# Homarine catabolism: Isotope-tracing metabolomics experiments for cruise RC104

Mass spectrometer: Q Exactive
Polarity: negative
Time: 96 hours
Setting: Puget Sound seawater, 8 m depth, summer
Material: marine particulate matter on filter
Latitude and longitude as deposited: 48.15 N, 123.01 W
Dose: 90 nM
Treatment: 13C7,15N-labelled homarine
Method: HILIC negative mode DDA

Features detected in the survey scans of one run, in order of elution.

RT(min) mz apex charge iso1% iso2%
7.91 125.0160 1.4e4 - - -
7.93 162.0761 2.4e4 - - -
7.93 160.0607 2.1e4 - - -
7.93 101.0343 1.8e4 - - -
7.93 139.0501 1.6e4 - - -
7.93 119.0337 1.4e4 - - -
7.93 211.7862 1.4e4 - - -
7.95 129.0310 1.7e4 - - -
7.97 122.9745 3.4e4 - - -
7.97 218.0512 2.2e4 - - -
7.97 157.0860 2.1e4 - - -
7.97 227.2010 1.6e4 - - -
7.99 79.9560 6.5e4 - - -
7.99 102.9874 3.2e4 - - -
7.99 311.1685 1.8e4 - - -
7.99 196.0607 1.8e4 - - -
7.99 248.9728 1.7e4 - - -
7.99 180.9479 1.5e4 - - -
8.01 106.9795 9.5e4 - - -
8.01 161.0444 7.6e4 - - -
8.01 61.1151 6.9e4 - - -
8.01 125.9895 6.0e4 - - -
8.01 212.2366 2.9e4 - - -
8.01 103.0387 1.8e4 - - -
8.01 150.0162 1.8e4 - - -
8.03 164.9703 7.0e4 - - -
8.03 126.9944 5.9e4 - - -
8.03 146.9722 4.7e4 - - -
8.03 302.0257 2.5e4 - - -
8.03 156.0557 1.4e4 - - -
8.05 61.0168 1.0e5 - - -
8.05 145.0508 9.1e4 - - -
8.05 61.0360 4.9e4 - - -
8.05 163.0616 4.8e4 - - -
8.05 159.0665 3.6e4 - - -
8.05 144.0654 2.3e4 - - -
8.05 61.0256 2.2e4 - - -
8.05 272.9718 2.0e4 - - -
8.08 133.0507 9.8e4 - - -
8.08 134.0348 7.3e4 - - -
8.08 99.9245 4.7e4 - - -
8.08 209.9682 4.4e4 - - -
8.08 162.0662 3.9e4 - - -
8.08 132.8666 3.5e4 - - -
8.08 228.0694 3.3e4 - - -
8.08 177.0773 2.6e4 - - -
8.08 90.0084 2.4e4 - - -
8.08 166.0612 2.2e4 - - -
8.08 100.9448 1.9e4 - - -
8.08 61.0016 1.9e4 - - -
8.08 113.0231 1.8e4 - - -
8.08 119.0602 1.8e4 - - -
8.08 159.8858 1.7e4 - - -
8.08 184.0067 1.7e4 - - -
8.08 187.0617 1.7e4 - - -
8.10 61.0004 1.1e5 - - -
8.10 96.9761 6.4e4 - - -
8.10 130.0398 4.3e4 - - -
8.10 95.9747 4.3e4 - - -
8.10 266.0893 3.9e4 - - -
8.10 204.9631 2.4e4 - - -
8.12 191.0189 6.4e4 - - -
8.12 143.9145 3.0e4 - - -
8.12 148.0427 2.6e4 - - -
8.13 61.1149 7.5e4 - - -
8.13 134.8637 2.1e4 - - -
8.15 109.0047 3.2e4 - - -
8.15 302.0228 1.7e4 - - -
8.18 152.9852 1.4e4 - - -
8.20 65.0132 8.8e4 - - -
8.20 267.0732 8.5e4 1 17 -
8.20 99.0186 5.1e4 - - -
8.20 131.0351 5.0e4 - - -
8.20 138.0661 4.9e4 - - -
8.20 157.0509 4.8e4 - - -
8.20 66.0084 4.1e4 - - -
8.20 133.0508 3.9e4 - - -
8.20 135.0300 3.0e4 - - -
8.20 96.0553 3.0e4 - - -
8.20 159.0666 2.9e4 - - -
8.20 108.0190 2.6e4 - - -
8.20 100.0391 2.2e4 - - -
8.20 235.9531 2.2e4 - - -
8.20 168.0143 1.8e4 - - -
8.20 140.0454 1.4e4 - - -
8.22 61.0167 5.2e4 - - -
8.22 194.9050 2.1e4 - - -
8.22 127.0501 1.6e4 - - -
8.22 133.0395 1.3e4 - - -
8.25 189.0396 2.6e4 - - -
8.25 473.2822 1.5e4 - - -
8.27 148.9607 3.5e4 - - -
8.27 222.9611 1.8e4 - - -
8.29 146.0447 1.1e5 - - -
8.29 107.9328 1.3e4 - - -
8.33 61.1150 8.9e4 - - -
8.33 61.0361 4.5e4 - - -
8.33 167.9307 1.7e4 - - -
8.35 146.9648 1.1e5 - - -
8.35 211.2787 4.6e4 - - -
